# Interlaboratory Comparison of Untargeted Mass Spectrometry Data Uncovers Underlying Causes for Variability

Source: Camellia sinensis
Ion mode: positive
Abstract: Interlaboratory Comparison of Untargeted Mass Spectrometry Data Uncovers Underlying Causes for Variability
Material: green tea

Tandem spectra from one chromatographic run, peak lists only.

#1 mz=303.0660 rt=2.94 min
(208.977, 100),
(153.019, 50),
(123.046, 46),
(139.039, 40),
(273.075, 20),
(221.983, 15),
(180.960, 13),
(151.040, 13),
(191.003, 12),
(181.049, 12),
(265.975, 11),
(147.043, 10),
(164.984, 10),
(241.024, 9),
(163.040, 8),
(223.943, 6),
(217.053, 6),
(264.969, 6)

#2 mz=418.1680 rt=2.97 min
(250.108, 100),
(205.050, 27),
(400.138, 15),
(251.112, 15),
(262.107, 14),
(153.019, 11),
(327.086, 10),
(139.039, 9),
(249.075, 7),
(177.054, 6),
(231.068, 6),
(123.045, 4),
(263.109, 4),
(401.145, 4),
(229.048, 4),
(274.109, 3),
(163.040, 3),
(315.051, 3)

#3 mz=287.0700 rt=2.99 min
(139.039, 100),
(153.019, 21),
(163.040, 21),
(231.066, 17),
(121.029, 13),
(205.050, 13),
(123.043, 7),
(140.043, 5),
(249.046, 5),
(151.042, 4),
(271.062, 4),
(154.019, 3),
(261.038, 3),
(179.073, 3),
(147.044, 3),
(269.047, 3),
(162.029, 3),
(204.038, 2)

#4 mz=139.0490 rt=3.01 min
(98.961, 100),
(102.014, 84),
(100.958, 58),
(111.044, 38),
(121.031, 36),
(98.984, 25),
(97.969, 13),
(68.997, 13),
(110.069, 13),
(65.040, 12),
(97.025, 11),
(80.944, 9),
(121.976, 8),
(83.049, 8),
(93.030, 6),
(60.985, 6),
(86.003, 6),
(80.974, 6)

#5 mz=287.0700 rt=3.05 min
(139.039, 100),
(231.066, 79),
(163.039, 27),
(205.050, 25),
(255.103, 14),
(227.106, 14),
(203.073, 13),
(151.038, 13),
(273.072, 11),
(123.045, 10),
(153.016, 9),
(206.937, 9),
(241.051, 9),
(259.057, 9),
(163.079, 8),
(229.043, 7),
(177.053, 6),
(111.009, 6)

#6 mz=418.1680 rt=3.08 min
(250.108, 100),
(262.108, 85),
(400.138, 68),
(139.041, 49),
(327.088, 46),
(355.081, 41),
(274.107, 25),
(205.051, 24),
(217.050, 23),
(251.108, 21),
(401.146, 18),
(338.979, 15),
(328.088, 15),
(229.055, 14),
(263.109, 14),
(177.053, 13),
(179.036, 11),
(153.017, 10)

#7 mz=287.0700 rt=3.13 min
(165.088, 100),
(151.073, 62),
(195.097, 59),
(231.062, 48),
(139.039, 45),
(206.938, 21),
(165.056, 19),
(163.039, 17),
(255.099, 13),
(273.078, 13),
(153.055, 11),
(123.045, 10),
(246.064, 10),
(269.106, 9),
(109.100, 9),
(207.066, 9),
(166.088, 9),
(227.100, 9)

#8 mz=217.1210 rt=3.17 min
(155.071, 100),
(173.082, 69),
(111.045, 54),
(101.061, 10),
(83.050, 9),
(156.075, 9),
(199.097, 7),
(174.084, 6),
(127.076, 6),
(89.060, 5),
(129.056, 4),
(112.048, 3),
(113.060, 3),
(89.024, 2),
(55.054, 2),
(85.065, 2),
(87.044, 2)

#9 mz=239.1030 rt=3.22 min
(163.074, 100),
(178.033, 57),
(201.073, 29),
(112.958, 25),
(158.950, 18),
(121.100, 16),
(114.969, 14),
(159.023, 14),
(221.119, 12),
(147.116, 10),
(112.114, 10),
(157.137, 10),
(224.072, 10),
(160.991, 10),
(130.971, 9),
(175.980, 9),
(181.083, 9),
(114.953, 8)

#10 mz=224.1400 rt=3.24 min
(165.056, 100),
(93.070, 29),
(163.074, 27),
(121.066, 26),
(97.969, 15),
(101.951, 11),
(141.958, 10),
(166.059, 9),
(158.995, 7),
(79.054, 7),
(91.055, 5),
(165.086, 5),
(58.065, 4),
(107.085, 3),
(94.071, 3),
(98.972, 3),
(164.074, 3),
(119.049, 3)

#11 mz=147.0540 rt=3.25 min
(119.050, 100),
(123.043, 37),
(91.055, 32),
(120.053, 22),
(105.952, 16),
(119.084, 11),
(131.049, 8),
(92.055, 6),
(107.087, 6),
(93.070, 6),
(121.099, 6),
(108.958, 5),
(112.956, 5),
(108.001, 4),
(105.068, 4),
(113.967, 4),
(119.093, 3),
(131.080, 3)

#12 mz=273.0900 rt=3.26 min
(139.039, 100),
(123.044, 94),
(153.020, 54),
(147.046, 39),
(149.060, 27),
(191.071, 27),
(107.050, 25),
(150.951, 18),
(193.926, 14),
(195.936, 14),
(175.104, 13),
(175.011, 12),
(179.938, 11),
(196.944, 11),
(135.043, 10),
(175.921, 10),
(176.985, 10),
(124.046, 9)

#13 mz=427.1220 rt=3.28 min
(107.050, 100),
(139.040, 76),
(153.019, 33),
(275.093, 19),
(257.081, 10),
(149.061, 8),
(108.054, 8),
(151.040, 5),
(140.043, 5),
(276.099, 3),
(167.033, 2),
(154.021, 2)

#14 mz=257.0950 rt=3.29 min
(219.099, 100),
(107.050, 39),
(136.931, 22),
(220.102, 13),
(179.058, 8),
(216.981, 8),
(255.059, 8),
(178.053, 6),
(180.053, 5),
(241.053, 3),
(76.022, 3),
(131.051, 3),
(229.049, 3),
(159.005, 3),
(231.062, 3),
(114.946, 3),
(240.066, 3),
(118.920, 3)

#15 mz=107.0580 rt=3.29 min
(87.004, 100),
(77.999, 72),
(77.034, 67),
(91.053, 67),
(93.028, 63),
(83.054, 61),
(78.956, 56),
(105.067, 48),
(67.054, 39),
(68.060, 37),
(67.066, 35),
(79.057, 35),
(81.072, 24),
(72.936, 15)

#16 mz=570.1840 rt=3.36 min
(262.107, 100),
(400.137, 50),
(250.107, 30),
(355.081, 23),
(402.122, 18),
(263.110, 16),
(420.127, 15),
(238.107, 11),
(401.141, 11),
(153.020, 11),
(137.060, 9),
(370.093, 9),
(217.052, 8),
(333.082, 8),
(139.039, 7),
(327.080, 7),
(318.098, 5),
(356.085, 5)

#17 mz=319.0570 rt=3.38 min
(167.034, 100),
(163.073, 22),
(217.051, 21),
(147.048, 20),
(153.023, 19),
(274.103, 16),
(245.063, 15),
(179.031, 12),
(165.055, 11),
(225.107, 11),
(275.057, 11),
(233.046, 10),
(279.094, 10),
(259.062, 10),
(162.991, 9),
(203.001, 9),
(301.118, 9),
(301.068, 9)

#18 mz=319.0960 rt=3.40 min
(167.035, 100),
(147.044, 24),
(165.055, 12),
(153.020, 10),
(123.044, 10),
(168.036, 5),
(197.041, 4),
(163.072, 3),
(166.057, 3),
(119.052, 3),
(148.049, 3),
(139.041, 3),
(219.042, 3),
(151.037, 3),
(169.039, 3),
(209.042, 3),
(264.018, 2),
(222.073, 2)

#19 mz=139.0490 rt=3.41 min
(102.015, 100),
(98.962, 87),
(100.959, 39),
(98.985, 27),
(111.043, 20),
(80.975, 16),
(85.013, 13),
(121.030, 13),
(112.023, 12),
(93.033, 9),
(120.024, 8),
(110.071, 8),
(60.988, 8),
(108.045, 7),
(93.069, 5),
(65.037, 5),
(70.008, 5),
(86.000, 5)

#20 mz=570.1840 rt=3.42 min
(250.108, 100),
(262.107, 64),
(400.139, 18),
(251.111, 15),
(205.049, 11),
(263.111, 10),
(401.142, 4),
(238.107, 4),
(355.081, 3),
(327.086, 3),
(177.054, 2),
(217.050, 2)

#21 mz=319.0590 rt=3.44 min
(131.050, 100),
(153.012, 9),
(103.053, 8),
(139.041, 7),
(131.137, 7),
(229.041, 6),
(151.039, 5),
(181.054, 5),
(259.075, 4),
(177.051, 4),
(241.051, 4),
(264.055, 4),
(167.035, 4),
(147.043, 4),
(163.079, 4),
(301.032, 4),
(191.110, 4),
(153.021, 3)

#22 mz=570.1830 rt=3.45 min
(250.108, 100),
(262.109, 70),
(400.138, 24),
(251.112, 15),
(205.050, 14),
(263.111, 12),
(355.082, 10),
(401.140, 7),
(238.109, 6),
(139.040, 5),
(327.088, 3),
(217.049, 3),
(401.086, 3),
(153.017, 3),
(252.116, 2),
(177.053, 2)

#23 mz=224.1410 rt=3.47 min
(165.056, 100),
(121.065, 31),
(93.071, 31),
(97.970, 14),
(141.960, 13),
(101.951, 13),
(163.073, 10),
(166.059, 7),
(79.055, 7),
(119.049, 7),
(182.961, 4),
(122.070, 3),
(137.964, 3),
(58.066, 3),
(60.082, 3),
(113.966, 3),
(99.969, 2),
(139.037, 2)

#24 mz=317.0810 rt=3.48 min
(257.044, 100),
(289.072, 70),
(229.051, 64),
(163.074, 27),
(261.075, 20),
(233.049, 14),
(201.056, 14),
(139.041, 12),
(261.035, 11),
(230.053, 11),
(258.056, 10),
(225.111, 9),
(165.054, 9),
(163.037, 8),
(147.044, 7),
(290.069, 7),
(215.039, 7),
(239.029, 6)

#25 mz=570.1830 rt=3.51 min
(262.109, 100),
(400.140, 43),
(250.107, 29),
(355.080, 20),
(238.107, 17),
(401.142, 16),
(139.040, 16),
(327.085, 13),
(263.110, 12),
(436.108, 5),
(205.048, 5),
(251.112, 5),
(523.243, 4),
(264.116, 4),
(270.082, 4),
(163.041, 3),
(217.052, 3),
(153.015, 3)

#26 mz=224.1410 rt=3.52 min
(165.055, 100),
(93.070, 35),
(121.066, 21),
(97.969, 11),
(101.951, 10),
(166.060, 10),
(79.052, 9),
(141.959, 6),
(163.072, 6),
(60.078, 4),
(58.065, 4),
(141.937, 4),
(119.050, 3),
(91.055, 3),
(182.957, 2),
(142.976, 2),
(138.969, 2),
(94.075, 2)

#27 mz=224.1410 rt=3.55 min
(165.055, 100),
(93.071, 46),
(121.065, 33),
(101.951, 19),
(97.969, 16),
(79.056, 10),
(141.959, 9),
(166.059, 9),
(196.094, 5),
(119.052, 4),
(60.082, 3),
(167.062, 3),
(113.963, 3),
(137.964, 3),
(182.961, 3),
(94.073, 3),
(91.054, 2),
(141.936, 2)

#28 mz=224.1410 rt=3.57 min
(165.055, 100),
(93.070, 34),
(121.067, 33),
(97.969, 16),
(166.057, 13),
(101.950, 12),
(141.960, 9),
(79.055, 7),
(60.081, 5),
(91.053, 4),
(137.965, 3),
(163.073, 3),
(165.093, 3),
(163.036, 3),
(99.967, 2),
(119.050, 2),
(182.960, 2),
(178.966, 2)

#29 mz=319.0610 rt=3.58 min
(167.035, 100),
(147.041, 55),
(225.107, 44),
(195.023, 42),
(163.074, 35),
(137.060, 33),
(249.083, 32),
(165.060, 31),
(139.040, 28),
(301.055, 27),
(266.086, 27),
(208.978, 27),
(291.094, 27),
(123.044, 26),
(215.027, 22),
(257.042, 21),
(131.048, 21),
(241.056, 21)

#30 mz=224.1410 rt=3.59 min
(165.055, 100),
(93.070, 39),
(121.065, 35),
(97.969, 17),
(101.950, 17),
(166.059, 16),
(141.960, 8),
(79.054, 6),
(94.074, 5),
(122.068, 4),
(119.050, 4),
(60.082, 4),
(137.965, 3),
(141.935, 3),
(163.073, 3),
(58.066, 3),
(91.056, 3),
(142.975, 3)

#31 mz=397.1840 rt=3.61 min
(273.112, 100),
(137.061, 53),
(354.147, 45),
(243.102, 27),
(351.122, 27),
(379.152, 24),
(274.115, 20),
(355.150, 13),
(349.143, 12),
(151.076, 11),
(335.128, 11),
(213.094, 11),
(367.153, 10),
(380.157, 10),
(308.106, 8),
(336.136, 8),
(138.063, 7),
(161.060, 7)

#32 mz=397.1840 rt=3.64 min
(273.111, 100),
(137.060, 47),
(354.146, 46),
(379.152, 35),
(351.126, 33),
(243.100, 27),
(336.140, 18),
(349.143, 15),
(372.140, 14),
(139.036, 12),
(383.145, 12),
(217.091, 9),
(355.153, 9),
(274.119, 9),
(161.063, 9),
(307.094, 9),
(330.110, 9),
(151.078, 9)

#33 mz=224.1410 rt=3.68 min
(165.055, 100),
(93.070, 37),
(121.066, 28),
(101.950, 12),
(97.970, 10),
(141.961, 9),
(166.059, 9),
(79.054, 6),
(142.977, 4),
(119.051, 4),
(167.069, 3),
(138.969, 3),
(137.964, 3),
(91.055, 3),
(60.080, 2)

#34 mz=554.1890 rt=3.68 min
(262.108, 100),
(384.147, 20),
(263.112, 16),
(250.108, 15),
(139.041, 8),
(217.052, 6),
(339.098, 6),
(112.076, 6),
(339.079, 5),
(385.146, 5),
(251.109, 4),
(163.040, 4),
(153.017, 3),
(123.046, 3),
(278.107, 2),
(369.060, 2),
(367.061, 2),
(205.054, 2)

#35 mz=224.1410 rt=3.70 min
(165.056, 100),
(93.071, 30),
(121.065, 29),
(97.970, 15),
(101.950, 14),
(166.057, 13),
(141.960, 10),
(79.054, 7),
(91.054, 5),
(58.064, 4),
(119.051, 3),
(138.964, 3),
(141.936, 3),
(122.071, 3),
(182.963, 2),
(105.070, 2),
(163.075, 2)

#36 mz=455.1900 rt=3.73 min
(289.071, 100),
(139.040, 89),
(290.075, 17),
(151.039, 11),
(163.039, 11),
(140.043, 9),
(231.102, 9),
(121.102, 9),
(301.070, 6),
(205.049, 5),
(287.129, 3),
(149.096, 3),
(287.053, 3),
(259.133, 3),
(93.070, 3),
(153.016, 3),
(319.087, 2),
(153.025, 2)

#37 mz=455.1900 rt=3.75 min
(139.040, 100),
(289.071, 90),
(153.019, 14),
(290.073, 14),
(163.039, 11),
(151.039, 11),
(121.103, 10),
(231.099, 8),
(93.070, 6),
(140.044, 5),
(301.071, 4),
(287.129, 4),
(107.086, 3),
(149.098, 3),
(271.062, 2),
(337.128, 2),
(259.139, 2)

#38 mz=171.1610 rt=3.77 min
(89.072, 100),
(72.045, 58),
(130.967, 26),
(112.957, 22),
(89.941, 21),
(83.086, 16),
(96.961, 11),
(90.074, 5),
(128.952, 5)

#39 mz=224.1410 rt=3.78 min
(165.056, 100),
(121.065, 33),
(93.070, 30),
(101.952, 19),
(97.970, 14),
(166.060, 10),
(141.958, 7),
(79.056, 7),
(142.978, 6),
(143.115, 5),
(58.064, 4),
(94.073, 4),
(119.053, 4),
(91.054, 4),
(137.966, 3),
(122.066, 3),
(163.075, 2),
(167.071, 2)

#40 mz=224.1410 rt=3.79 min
(165.055, 100),
(93.071, 38),
(121.066, 36),
(101.950, 17),
(166.058, 16),
(97.969, 13),
(79.054, 10),
(141.959, 9),
(58.066, 6),
(119.051, 5),
(167.062, 5),
(91.052, 4),
(142.976, 3),
(180.130, 3),
(60.082, 3),
(94.073, 2),
(178.125, 2),
(138.973, 2)

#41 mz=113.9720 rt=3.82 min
(90.046, 100),
(72.935, 95),
(89.042, 89),
(58.070, 81),
(77.039, 56),
(91.999, 52),
(93.000, 52),
(59.072, 42),
(76.936, 33),
(71.942, 28),
(57.907, 23)

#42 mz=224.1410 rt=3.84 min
(165.056, 100),
(93.071, 33),
(121.064, 22),
(101.950, 15),
(166.058, 8),
(79.055, 8),
(141.960, 7),
(119.050, 7),
(182.962, 5),
(97.968, 5),
(122.067, 4),
(60.081, 3),
(142.978, 3),
(58.065, 3),
(207.994, 3),
(94.076, 3),
(137.970, 2),
(163.075, 2)

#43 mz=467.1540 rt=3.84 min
(147.045, 100),
(303.087, 26),
(358.095, 10),
(148.047, 9),
(319.089, 7),
(165.054, 6),
(131.051, 5),
(317.104, 5),
(163.042, 5),
(139.041, 4),
(318.103, 4),
(239.076, 4),
(153.022, 4),
(177.055, 3),
(302.999, 3),
(289.078, 3),
(139.031, 3),
(393.094, 2)

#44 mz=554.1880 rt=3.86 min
(250.108, 100),
(262.108, 38),
(384.144, 16),
(251.110, 15),
(205.050, 13),
(263.110, 7),
(339.087, 6),
(385.148, 3),
(252.112, 2),
(177.053, 2)

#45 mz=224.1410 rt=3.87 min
(165.055, 100),
(93.071, 28),
(121.065, 26),
(101.951, 17),
(166.059, 15),
(79.055, 11),
(97.970, 10),
(163.070, 8),
(58.063, 6),
(119.050, 5),
(141.936, 4),
(182.962, 4),
(122.068, 4),
(60.080, 4),
(91.055, 3),
(142.975, 3),
(94.072, 3),
(141.958, 3)

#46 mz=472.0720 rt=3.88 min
(334.020, 100),
(167.994, 93),
(304.010, 34),
(139.040, 26),
(335.024, 21),
(454.041, 16),
(168.999, 9),
(336.022, 8),
(287.057, 7),
(305.013, 7),
(169.991, 6),
(259.059, 4),
(455.048, 3),
(293.116, 3),
(333.080, 3),
(456.043, 3),
(292.011, 3),
(311.132, 3)

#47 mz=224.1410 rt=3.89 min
(165.055, 100),
(93.070, 42),
(121.066, 34),
(101.950, 22),
(163.073, 11),
(97.970, 10),
(79.055, 8),
(166.059, 6),
(141.953, 6),
(119.049, 5),
(138.973, 4),
(137.966, 4),
(60.080, 3),
(94.072, 3),
(58.066, 3),
(91.054, 3),
(77.038, 3),
(113.965, 2)

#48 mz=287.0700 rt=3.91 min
(139.039, 100),
(163.073, 43),
(205.045, 23),
(248.011, 23),
(147.046, 21),
(249.053, 19),
(165.019, 18),
(177.094, 17),
(163.044, 17),
(156.975, 14)

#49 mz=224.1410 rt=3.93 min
(165.056, 100),
(93.070, 30),
(121.066, 28),
(101.950, 10),
(166.060, 9),
(79.053, 8),
(141.958, 5),
(122.068, 3),
(58.065, 3),
(142.973, 3),
(140.961, 3),
(97.969, 3),
(119.052, 2),
(182.073, 2),
(60.081, 2)

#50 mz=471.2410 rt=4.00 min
(333.079, 100),
(335.093, 37),
(139.039, 14),
(304.012, 9),
(334.083, 6),
(336.104, 5),
(232.061, 5),
(226.063, 5),
(316.007, 5),
(81.074, 5),
(398.093, 5),
(112.078, 5),
(113.078, 4),
(173.031, 4),
(289.078, 4),
(272.031, 4),
(259.071, 3),
(268.888, 3)

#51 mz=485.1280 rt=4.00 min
(333.097, 100),
(315.090, 45),
(165.054, 44),
(139.039, 43),
(153.020, 27),
(177.056, 23),
(205.049, 14),
(334.103, 13),
(316.087, 9),
(163.039, 9),
(147.049, 8),
(166.061, 6),
(181.047, 6),
(317.081, 5),
(153.058, 5),
(421.071, 5),
(273.081, 5),
(283.059, 5)

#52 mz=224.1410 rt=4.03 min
(165.055, 100),
(121.066, 35),
(93.071, 35),
(101.950, 22),
(79.054, 13),
(166.061, 9),
(97.969, 9),
(141.959, 7),
(119.050, 4),
(94.073, 4),
(141.937, 3),
(182.958, 3),
(91.054, 3),
(142.984, 3),
(122.068, 3),
(138.970, 3),
(58.065, 2),
(60.078, 2)

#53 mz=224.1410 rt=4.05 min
(165.055, 100),
(93.070, 32),
(121.065, 30),
(101.950, 16),
(97.969, 10),
(166.061, 8),
(79.055, 6),
(141.960, 4),
(58.064, 3),
(167.066, 3),
(60.080, 2),
(94.074, 2),
(182.961, 2)

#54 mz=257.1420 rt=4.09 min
(229.134, 100),
(229.098, 31),
(228.089, 19),
(230.136, 18),
(242.105, 17),
(212.108, 15),
(230.112, 10),
(201.138, 8),
(164.072, 7),
(214.118, 7),
(202.123, 6),
(240.100, 6),
(200.096, 4),
(211.088, 4),
(122.061, 4),
(213.108, 4),
(136.933, 3),
(243.109, 3)

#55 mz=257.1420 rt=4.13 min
(229.133, 100),
(136.932, 40),
(229.098, 32),
(175.007, 32),
(228.090, 21),
(242.102, 17),
(212.108, 14),
(230.133, 13),
(201.137, 11),
(230.106, 7),
(243.106, 7),
(215.206, 6),
(240.105, 6),
(214.120, 5),
(230.149, 5),
(213.069, 5),
(122.061, 4),
(177.975, 4)

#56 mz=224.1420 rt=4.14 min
(165.055, 100),
(93.070, 43),
(121.066, 34),
(101.950, 24),
(166.058, 13),
(97.969, 11),
(79.054, 9),
(141.959, 8),
(119.048, 8),
(122.069, 6),
(91.053, 5),
(182.964, 4),
(99.969, 4),
(138.972, 4),
(142.974, 3),
(58.066, 3),
(141.935, 2),
(94.075, 2)

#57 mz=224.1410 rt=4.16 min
(165.055, 100),
(101.951, 34),
(121.066, 32),
(93.070, 31),
(97.970, 9),
(166.059, 8),
(79.057, 7),
(58.064, 6),
(91.056, 5),
(60.081, 5),
(141.959, 4),
(119.049, 4),
(182.965, 4),
(94.073, 4),
(138.971, 3),
(137.963, 3),
(139.044, 3),
(122.068, 3)

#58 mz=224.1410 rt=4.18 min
(165.055, 100),
(121.066, 36),
(93.070, 33),
(101.951, 19),
(97.970, 18),
(79.056, 8),
(166.057, 7),
(141.958, 6),
(91.055, 5),
(119.049, 5),
(142.978, 3),
(60.081, 3),
(97.945, 3),
(137.968, 2),
(138.972, 2),
(165.115, 2),
(94.074, 2)

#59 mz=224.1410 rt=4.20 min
(165.055, 100),
(93.071, 39),
(121.065, 33),
(101.950, 22),
(79.055, 11),
(97.970, 9),
(166.058, 9),
(141.960, 7),
(58.066, 7),
(119.050, 6),
(60.081, 4),
(167.059, 3),
(178.007, 3),
(91.052, 3),
(137.964, 2),
(94.075, 2),
(113.964, 2),
(142.979, 2)

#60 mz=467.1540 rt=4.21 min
(163.041, 100),
(131.049, 90),
(319.083, 38),
(287.091, 25),
(147.045, 8),
(132.054, 7),
(319.062, 6),
(320.086, 5),
(288.100, 5),
(164.047, 4),
(139.040, 4),
(257.225, 4),
(129.068, 4),
(149.056, 4),
(295.989, 3),
(363.089, 3),
(387.931, 3),
(149.120, 3)
